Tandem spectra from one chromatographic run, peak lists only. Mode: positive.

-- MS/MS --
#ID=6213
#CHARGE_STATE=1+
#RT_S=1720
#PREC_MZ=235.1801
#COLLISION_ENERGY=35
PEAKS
86.004 = 1000;
87.065 = 52

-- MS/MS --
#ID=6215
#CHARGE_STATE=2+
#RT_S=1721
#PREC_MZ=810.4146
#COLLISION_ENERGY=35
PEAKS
308.248 = 38;
421.324 = 16;
439.294 = 17;
456.145 = 29;
538.257 = 23;
555.161 = 23;
666.013 = 220;
666.929 = 36;
671.349 = 31;
679.784 = 448;
680.512 = 405;
722.670 = 187;
723.463 = 27;
727.869 = 84;
736.373 = 1000;
737.050 = 698;
780.422 = 17;
788.042 = 235;
788.963 = 49;
793.179 = 102;
794.035 = 48;
795.208 = 17;
801.691 = 21;
994.354 = 70;
995.322 = 28;
1065.471 = 130;
1066.473 = 63;
1067.573 = 19;
1164.438 = 296;
1165.463 = 161;
1166.477 = 54;
1221.462 = 124;
1222.461 = 93;
1223.518 = 25;
1358.527 = 17;
1359.462 = 17

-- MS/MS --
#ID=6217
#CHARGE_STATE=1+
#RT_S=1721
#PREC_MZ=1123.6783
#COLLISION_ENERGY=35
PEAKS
863.420 = 28;
898.555 = 18;
948.575 = 13;
994.490 = 72;
1037.576 = 45;
1061.697 = 16;
1065.572 = 1000;
1066.549 = 21;
1095.574 = 34;
1105.589 = 236

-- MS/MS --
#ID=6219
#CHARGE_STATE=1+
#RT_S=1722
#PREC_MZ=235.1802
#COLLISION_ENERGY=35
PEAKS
86.030 = 1000;
86.999 = 51

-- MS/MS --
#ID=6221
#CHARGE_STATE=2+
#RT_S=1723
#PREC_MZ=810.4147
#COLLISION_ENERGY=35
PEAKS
308.213 = 46;
421.366 = 21;
439.142 = 28;
456.285 = 23;
538.330 = 28;
555.343 = 18;
609.371 = 18;
657.414 = 22;
666.104 = 235;
666.942 = 40;
680.071 = 930;
681.156 = 97;
688.589 = 19;
722.629 = 220;
723.489 = 43;
727.299 = 37;
727.926 = 72;
736.327 = 1000;
737.056 = 823;
788.099 = 242;
788.963 = 60;
793.091 = 124;
793.959 = 53;
994.369 = 68;
995.312 = 36;
1065.444 = 160;
1066.438 = 82;
1067.479 = 26;
1136.543 = 27;
1164.455 = 316;
1165.500 = 201;
1166.550 = 61;
1221.514 = 151;
1222.597 = 109;
1223.557 = 35;
1358.416 = 21

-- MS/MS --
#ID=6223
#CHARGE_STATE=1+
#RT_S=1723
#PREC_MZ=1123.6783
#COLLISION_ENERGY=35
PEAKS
863.557 = 25;
898.599 = 18;
948.573 = 16;
994.532 = 78;
1037.593 = 44;
1061.616 = 15;
1065.580 = 1000;
1066.561 = 18;
1095.734 = 34;
1105.613 = 239

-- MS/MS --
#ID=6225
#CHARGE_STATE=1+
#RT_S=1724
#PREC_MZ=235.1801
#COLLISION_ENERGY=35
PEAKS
86.038 = 1000;
87.090 = 64

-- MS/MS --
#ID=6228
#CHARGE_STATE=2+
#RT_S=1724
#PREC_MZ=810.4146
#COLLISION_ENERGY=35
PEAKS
308.269 = 26;
439.205 = 15;
456.250 = 13;
538.268 = 13;
555.368 = 13;
626.368 = 11;
666.090 = 133;
666.934 = 20;
671.482 = 17;
679.800 = 272;
680.530 = 280;
682.558 = 15;
722.398 = 82;
723.078 = 80;
727.673 = 32;
728.458 = 20;
735.969 = 39;
736.694 = 1000;
787.783 = 68;
788.548 = 89;
792.835 = 27;
793.440 = 50;
794.167 = 16;
801.571 = 12;
994.397 = 36;
995.356 = 23;
1065.362 = 70;
1066.494 = 40;
1136.466 = 12;
1164.452 = 199;
1165.525 = 103;
1166.602 = 30;
1181.575 = 10;
1221.519 = 79;
1222.558 = 64;
1359.564 = 12

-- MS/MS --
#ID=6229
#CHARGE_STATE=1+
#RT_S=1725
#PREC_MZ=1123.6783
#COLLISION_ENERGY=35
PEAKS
863.545 = 25;
898.528 = 17;
948.589 = 13;
994.511 = 70;
1037.542 = 40;
1061.620 = 15;
1065.582 = 1000;
1066.596 = 17;
1095.620 = 42;
1105.578 = 249

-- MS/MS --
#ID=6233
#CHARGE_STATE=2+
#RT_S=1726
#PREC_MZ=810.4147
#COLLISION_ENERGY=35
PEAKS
308.198 = 42;
439.199 = 19;
456.373 = 35;
538.378 = 26;
555.248 = 26;
609.252 = 22;
665.805 = 92;
666.534 = 128;
671.355 = 42;
680.032 = 829;
680.969 = 117;
682.249 = 24;
713.784 = 17;
722.426 = 130;
723.044 = 122;
727.571 = 68;
728.489 = 20;
736.366 = 1000;
737.081 = 818;
779.648 = 18;
788.100 = 256;
789.048 = 42;
793.195 = 100;
794.015 = 62;
994.417 = 71;
995.383 = 33;
1065.385 = 145;
1066.464 = 77;
1136.437 = 18;
1164.481 = 322;
1165.443 = 179;
1166.530 = 35;
1221.389 = 118;
1222.498 = 89;
1223.531 = 32;
1358.623 = 22

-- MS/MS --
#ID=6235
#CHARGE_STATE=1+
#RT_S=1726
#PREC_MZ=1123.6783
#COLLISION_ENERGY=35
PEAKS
863.538 = 24;
898.586 = 14;
948.625 = 13;
994.578 = 75;
1037.648 = 40;
1061.673 = 14;
1065.567 = 1000;
1066.788 = 13;
1095.599 = 37;
1105.656 = 237

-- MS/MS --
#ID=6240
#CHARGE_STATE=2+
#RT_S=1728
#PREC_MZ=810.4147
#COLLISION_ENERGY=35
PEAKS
308.154 = 43;
439.236 = 26;
456.180 = 31;
538.181 = 24;
555.292 = 21;
609.396 = 18;
657.114 = 18;
665.926 = 138;
666.605 = 110;
671.224 = 19;
680.036 = 781;
680.996 = 126;
722.638 = 176;
723.520 = 31;
727.566 = 61;
728.387 = 56;
736.350 = 1000;
737.032 = 638;
738.003 = 30;
787.820 = 117;
788.513 = 133;
792.796 = 42;
793.561 = 107;
994.370 = 78;
995.423 = 27;
1065.417 = 140;
1066.455 = 64;
1136.471 = 17;
1164.451 = 312;
1165.503 = 179;
1166.511 = 43;
1181.484 = 20;
1221.577 = 137;
1222.541 = 60;
1223.529 = 20;
1358.640 = 34

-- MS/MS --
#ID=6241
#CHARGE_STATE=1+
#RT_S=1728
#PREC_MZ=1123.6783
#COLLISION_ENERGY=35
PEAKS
863.464 = 22;
898.491 = 17;
948.603 = 13;
994.492 = 75;
1037.582 = 41;
1061.682 = 14;
1065.588 = 1000;
1066.687 = 16;
1095.549 = 31;
1105.596 = 237

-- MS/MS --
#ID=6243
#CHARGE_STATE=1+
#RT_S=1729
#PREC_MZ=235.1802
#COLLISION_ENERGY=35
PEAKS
86.011 = 1000;
87.040 = 58

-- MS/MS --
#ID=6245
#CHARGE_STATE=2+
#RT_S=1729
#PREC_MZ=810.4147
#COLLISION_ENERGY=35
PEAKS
308.204 = 48;
421.324 = 26;
439.219 = 24;
456.186 = 27;
538.321 = 33;
665.864 = 162;
666.611 = 88;
671.221 = 22;
679.999 = 816;
680.923 = 104;
681.698 = 26;
722.667 = 215;
723.545 = 20;
727.367 = 41;
728.124 = 64;
736.358 = 1000;
737.054 = 682;
779.751 = 21;
787.791 = 174;
788.543 = 152;
793.026 = 93;
793.978 = 56;
801.588 = 19;
994.381 = 62;
995.435 = 37;
1065.364 = 135;
1066.390 = 60;
1067.434 = 16;
1136.469 = 18;
1164.480 = 275;
1165.469 = 185;
1166.459 = 75;
1221.507 = 119;
1222.478 = 82;
1223.571 = 30;
1358.544 = 21

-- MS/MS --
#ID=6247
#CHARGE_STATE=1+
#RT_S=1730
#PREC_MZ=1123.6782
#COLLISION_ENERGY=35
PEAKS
863.557 = 23;
898.445 = 20;
948.584 = 13;
994.503 = 73;
1037.590 = 45;
1061.580 = 14;
1065.538 = 1000;
1066.569 = 20;
1095.563 = 33;
1105.585 = 236

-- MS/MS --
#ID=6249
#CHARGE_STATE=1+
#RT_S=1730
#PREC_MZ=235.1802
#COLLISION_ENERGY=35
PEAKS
86.070 = 1000;
87.038 = 54

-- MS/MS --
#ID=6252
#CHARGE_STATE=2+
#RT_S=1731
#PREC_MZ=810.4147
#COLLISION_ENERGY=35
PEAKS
308.193 = 33;
421.191 = 21;
439.175 = 31;
456.352 = 33;
538.426 = 17;
555.258 = 23;
626.238 = 21;
658.085 = 20;
665.872 = 178;
666.585 = 86;
667.338 = 16;
671.199 = 25;
680.009 = 750;
680.922 = 112;
722.419 = 139;
723.060 = 120;
727.723 = 75;
728.431 = 42;
736.346 = 1000;
737.063 = 835;
779.940 = 22;
788.018 = 230;
788.933 = 44;
792.867 = 46;
793.577 = 134;
994.431 = 57;
995.375 = 28;
1065.394 = 135;
1066.464 = 58;
1067.425 = 21;
1136.689 = 17;
1164.435 = 308;
1165.469 = 155;
1166.573 = 53;
1221.466 = 125;
1222.432 = 90

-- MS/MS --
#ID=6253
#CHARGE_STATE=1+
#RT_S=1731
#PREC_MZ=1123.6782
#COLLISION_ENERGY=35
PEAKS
863.524 = 23;
898.616 = 15;
948.621 = 15;
994.562 = 74;
1037.512 = 48;
1061.660 = 16;
1065.582 = 1000;
1066.514 = 17;
1095.611 = 32;
1105.611 = 236

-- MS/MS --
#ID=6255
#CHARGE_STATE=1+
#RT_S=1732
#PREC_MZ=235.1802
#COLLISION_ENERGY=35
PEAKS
86.008 = 1000;
87.026 = 54

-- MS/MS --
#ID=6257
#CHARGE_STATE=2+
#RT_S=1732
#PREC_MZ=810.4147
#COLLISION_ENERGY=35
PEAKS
308.222 = 45;
421.343 = 24;
439.203 = 23;
456.194 = 30;
538.297 = 25;
555.171 = 31;
626.385 = 24;
665.828 = 133;
666.579 = 143;
671.150 = 30;
679.841 = 576;
680.595 = 341;
722.372 = 134;
723.185 = 135;
727.606 = 53;
728.466 = 41;
736.332 = 1000;
737.082 = 792;
779.707 = 21;
788.040 = 247;
788.958 = 48;
793.172 = 104;
794.015 = 54;
801.552 = 25;
994.456 = 63;
995.369 = 34;
1065.374 = 137;
1066.541 = 83;
1164.487 = 323;
1165.502 = 198;
1166.499 = 50;
1221.489 = 119;
1222.483 = 91;
1223.518 = 30;
1358.584 = 38;
1359.439 = 18

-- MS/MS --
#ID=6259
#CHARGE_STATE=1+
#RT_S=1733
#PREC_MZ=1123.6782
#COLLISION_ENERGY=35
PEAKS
863.561 = 30;
898.589 = 21;
948.534 = 13;
994.511 = 73;
1037.600 = 43;
1061.733 = 15;
1065.560 = 1000;
1066.595 = 17;
1095.674 = 32;
1105.580 = 236

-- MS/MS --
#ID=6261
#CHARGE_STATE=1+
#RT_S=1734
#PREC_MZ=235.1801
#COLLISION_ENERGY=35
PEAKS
86.007 = 1000;
87.022 = 51

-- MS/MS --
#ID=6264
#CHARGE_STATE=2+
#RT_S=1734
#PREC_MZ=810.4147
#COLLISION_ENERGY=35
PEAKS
308.217 = 50;
421.305 = 18;
439.267 = 32;
456.206 = 38;
538.431 = 27;
555.217 = 25;
626.346 = 18;
666.060 = 206;
666.871 = 47;
671.634 = 24;
679.754 = 521;
680.515 = 467;
722.398 = 125;
723.041 = 104;
727.386 = 18;
727.991 = 94;
736.369 = 1000;
737.027 = 729;
738.114 = 27;
787.884 = 159;
788.606 = 134;
793.167 = 123;
794.045 = 47;
801.564 = 20;
994.323 = 63;
995.422 = 35;
1065.395 = 137;
1066.485 = 72;
1067.512 = 25;
1136.441 = 27;
1164.410 = 273;
1165.529 = 155;
1166.641 = 41;
1221.535 = 118;
1222.493 = 96;
1223.447 = 33

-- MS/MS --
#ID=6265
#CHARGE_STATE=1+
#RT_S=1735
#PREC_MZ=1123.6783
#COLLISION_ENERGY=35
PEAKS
863.524 = 19;
898.616 = 18;
948.555 = 15;
994.525 = 77;
1037.630 = 45;
1061.672 = 14;
1065.570 = 1000;
1066.597 = 16;
1095.642 = 30;
1105.631 = 248

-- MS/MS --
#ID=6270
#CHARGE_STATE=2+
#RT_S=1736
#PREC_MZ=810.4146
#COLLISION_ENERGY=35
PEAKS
308.176 = 26;
421.113 = 11;
439.181 = 11;
456.157 = 18;
538.313 = 18;
626.202 = 14;
666.042 = 141;
666.984 = 28;
671.064 = 18;
671.792 = 16;
680.049 = 524;
681.012 = 78;
722.388 = 79;
723.089 = 78;
727.625 = 42;
728.362 = 13;
736.532 = 1000;
737.525 = 100;
787.857 = 70;
788.509 = 107;
793.124 = 66;
793.992 = 42;
801.593 = 12;
994.391 = 47;
995.446 = 20;
1065.400 = 82;
1066.513 = 32;
1067.485 = 14;
1136.425 = 16;
1164.461 = 182;
1165.444 = 100;
1166.473 = 29;
1221.509 = 87;
1222.504 = 61;
1223.459 = 15;
1358.617 = 11

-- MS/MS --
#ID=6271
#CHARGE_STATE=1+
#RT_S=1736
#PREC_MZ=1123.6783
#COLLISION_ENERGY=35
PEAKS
863.583 = 22;
881.581 = 11;
898.584 = 19;
948.629 = 15;
994.503 = 79;
1037.598 = 42;
1061.819 = 13;
1065.608 = 1000;
1066.531 = 23;
1095.632 = 33;
1105.609 = 249

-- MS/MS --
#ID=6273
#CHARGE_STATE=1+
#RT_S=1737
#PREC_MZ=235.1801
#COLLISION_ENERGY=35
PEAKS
86.051 = 1000;
87.032 = 60

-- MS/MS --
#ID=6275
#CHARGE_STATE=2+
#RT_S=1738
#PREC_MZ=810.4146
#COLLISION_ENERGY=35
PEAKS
308.156 = 25;
421.250 = 12;
439.162 = 20;
456.270 = 25;
538.223 = 19;
555.246 = 13;
626.168 = 11;
658.051 = 12;
665.846 = 102;
666.567 = 93;
671.175 = 12;
680.011 = 528;
681.015 = 91;
722.606 = 150;
723.529 = 21;
727.584 = 51;
728.527 = 22;
736.557 = 1000;
737.494 = 130;
780.435 = 12;
788.132 = 143;
789.003 = 25;
792.775 = 38;
793.613 = 80;
801.487 = 12;
994.409 = 42;
995.307 = 22;
1065.367 = 87;
1066.445 = 49;
1136.492 = 13;
1164.556 = 186;
1165.523 = 97;
1166.463 = 33;
1221.502 = 90;
1222.499 = 55;
1223.498 = 14

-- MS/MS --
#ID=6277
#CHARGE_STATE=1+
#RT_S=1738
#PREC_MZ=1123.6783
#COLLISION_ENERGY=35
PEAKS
863.526 = 25;
898.479 = 19;
948.595 = 14;
994.568 = 68;
1037.655 = 48;
1061.657 = 16;
1065.552 = 1000;
1066.660 = 19;
1095.562 = 35;
1105.605 = 238

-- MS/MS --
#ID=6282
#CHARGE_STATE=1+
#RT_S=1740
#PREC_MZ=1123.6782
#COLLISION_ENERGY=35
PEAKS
863.435 = 22;
898.503 = 21;
948.482 = 12;
994.552 = 68;
1037.603 = 39;
1061.725 = 14;
1065.540 = 1000;
1066.623 = 23;
1095.547 = 31;
1105.609 = 250

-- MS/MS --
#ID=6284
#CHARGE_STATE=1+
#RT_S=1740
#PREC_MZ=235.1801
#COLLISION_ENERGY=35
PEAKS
86.002 = 1000;
87.112 = 57

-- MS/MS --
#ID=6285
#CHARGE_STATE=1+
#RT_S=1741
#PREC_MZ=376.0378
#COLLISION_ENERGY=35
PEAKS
307.942 = 1000;
309.036 = 65

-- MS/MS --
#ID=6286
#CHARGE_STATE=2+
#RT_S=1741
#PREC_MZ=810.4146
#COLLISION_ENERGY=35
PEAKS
308.174 = 56;
421.260 = 22;
438.851 = 33;
456.212 = 37;
538.386 = 32;
665.847 = 170;
666.561 = 131;
671.415 = 38;
680.044 = 917;
681.006 = 145;
722.591 = 208;
723.458 = 45;
727.712 = 74;
728.643 = 39;
736.306 = 921;
737.015 = 1000;
780.413 = 29;
787.871 = 224;
788.620 = 116;
792.775 = 52;
793.749 = 125;
801.433 = 24;
994.352 = 70;
995.447 = 32;
1065.415 = 131;
1066.470 = 79;
1067.514 = 28;
1136.530 = 21;
1137.492 = 24;
1164.485 = 331;
1165.511 = 213;
1166.492 = 61;
1221.491 = 174;
1222.509 = 82;
1223.514 = 32;
1358.644 = 23

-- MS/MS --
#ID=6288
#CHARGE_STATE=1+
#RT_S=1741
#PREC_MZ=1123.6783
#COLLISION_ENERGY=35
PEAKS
863.487 = 24;
898.494 = 18;
948.570 = 12;
994.527 = 81;
1037.515 = 43;
1061.602 = 14;
1065.588 = 1000;
1066.630 = 23;
1095.567 = 36;
1105.578 = 247

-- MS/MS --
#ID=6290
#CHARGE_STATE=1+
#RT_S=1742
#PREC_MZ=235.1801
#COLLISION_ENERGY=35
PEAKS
86.016 = 1000;
87.050 = 47

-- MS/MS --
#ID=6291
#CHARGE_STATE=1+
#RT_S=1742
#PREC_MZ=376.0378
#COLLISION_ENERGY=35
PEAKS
307.952 = 1000;
308.998 = 74

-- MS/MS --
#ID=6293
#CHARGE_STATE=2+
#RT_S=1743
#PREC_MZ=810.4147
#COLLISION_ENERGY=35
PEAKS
308.239 = 51;
421.343 = 23;
439.224 = 29;
538.267 = 34;
555.261 = 22;
626.236 = 23;
666.053 = 207;
666.980 = 32;
679.400 = 32;
680.046 = 841;
680.980 = 138;
682.112 = 22;
722.633 = 190;
723.469 = 33;
727.717 = 87;
728.665 = 31;
736.341 = 912;
736.987 = 1000;
779.868 = 22;
787.785 = 159;
788.573 = 141;
793.139 = 110;
794.047 = 68;
994.343 = 73;
995.450 = 44;
1065.394 = 133;
1066.411 = 78;
1067.470 = 22;
1136.514 = 29;
1164.413 = 328;
1165.501 = 200;
1166.646 = 44;
1221.548 = 144;
1222.585 = 80;
1223.537 = 22;
1358.547 = 23

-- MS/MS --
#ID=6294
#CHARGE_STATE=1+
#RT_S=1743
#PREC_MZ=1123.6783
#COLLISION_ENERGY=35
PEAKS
863.427 = 30;
898.495 = 15;
948.706 = 11;
994.478 = 76;
1037.589 = 41;
1061.699 = 14;
1065.563 = 1000;
1066.630 = 25;
1095.524 = 36;
1105.615 = 244

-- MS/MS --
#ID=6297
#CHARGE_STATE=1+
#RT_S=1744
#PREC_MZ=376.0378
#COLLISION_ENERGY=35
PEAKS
307.952 = 1000;
308.984 = 50

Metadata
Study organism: Cucurbita maxima
MS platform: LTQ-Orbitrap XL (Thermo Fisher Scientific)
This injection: treatment: raw; organism: Cucurbita maxima; tissue: fruit; isolate: KDRI2022_SE67_CM0001
Project: LC-MS analysis of boiled squash
Repository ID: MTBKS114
